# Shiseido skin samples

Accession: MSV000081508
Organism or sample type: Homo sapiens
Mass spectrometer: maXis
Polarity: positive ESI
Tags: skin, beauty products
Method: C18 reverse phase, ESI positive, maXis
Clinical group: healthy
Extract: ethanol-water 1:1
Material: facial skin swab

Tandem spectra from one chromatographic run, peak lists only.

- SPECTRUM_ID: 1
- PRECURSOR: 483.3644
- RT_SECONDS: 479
95.087   1
133.090   3
175.098   1
209.010   2
221.143   3
309.277   1
311.293   4
312.295   4
337.299   2
351.313   1
352.281   1
391.123   1
414.732   2
440.367   1
463.407   2
481.265   1
481.350   10
483.364   100

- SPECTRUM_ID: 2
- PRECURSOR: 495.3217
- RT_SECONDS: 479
89.068   7
177.110   13
285.280   5
311.298   21
313.315   6
339.321   6
344.808   7
367.741   6
388.197   6
392.266   6
395.700   7
442.801   5
446.838   6
463.244   6
492.821   7
493.342   8
493.821   8
495.321   100

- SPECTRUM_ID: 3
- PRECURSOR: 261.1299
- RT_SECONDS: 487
168.076   6
177.093   9
219.123   8
220.120   5
220.864   5
240.028   7
261.130   100

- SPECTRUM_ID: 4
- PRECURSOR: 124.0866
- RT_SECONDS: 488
98.062   7
124.087   100

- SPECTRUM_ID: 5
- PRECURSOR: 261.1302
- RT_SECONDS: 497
184.094   4
221.080   4
238.934   6
261.131   100

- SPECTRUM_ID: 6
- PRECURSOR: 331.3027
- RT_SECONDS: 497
95.006   16
117.071   29
131.087   23
162.103   12
163.928   5
164.904   22
219.076   18
296.286   24
313.293   26
315.278   29
329.188   19
331.302   100

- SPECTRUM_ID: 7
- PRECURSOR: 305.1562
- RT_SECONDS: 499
224.112   3
231.016   4
259.009   4
260.175   4
261.889   4
262.836   3
305.157   100

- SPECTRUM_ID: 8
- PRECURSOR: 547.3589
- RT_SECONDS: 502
157.084   100
211.148   9
213.163   14
257.036   10
280.905   13
299.932   11
300.834   11
301.132   11
409.328   14
412.015   9
413.273   27
414.293   11
415.284   11
454.037   10
493.384   10
534.020   12
536.989   10
537.015   12

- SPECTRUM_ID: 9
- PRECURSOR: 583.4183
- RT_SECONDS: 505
101.063   4
163.906   3
164.924   5
215.077   2
233.169   2
275.217   5
283.259   5
308.774   2
311.295   5
341.327   4
444.985   3
481.330   2
514.741   4
580.469   4
581.403   8
581.444   4
581.891   3
583.418   100

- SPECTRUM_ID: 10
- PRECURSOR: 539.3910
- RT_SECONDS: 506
87.079   5
95.048   3
107.088   5
123.120   5
282.271   6
284.812   4
299.061   5
327.193   4
340.328   4
353.807   3
358.150   4
365.830   3
402.998   3
531.673   3
537.377   5
537.460   5
537.538   7
539.387   100

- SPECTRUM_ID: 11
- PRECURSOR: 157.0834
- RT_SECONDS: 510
114.089   5
115.974   5
157.083   100

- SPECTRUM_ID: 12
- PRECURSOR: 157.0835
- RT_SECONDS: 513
90.977   35
157.086   100
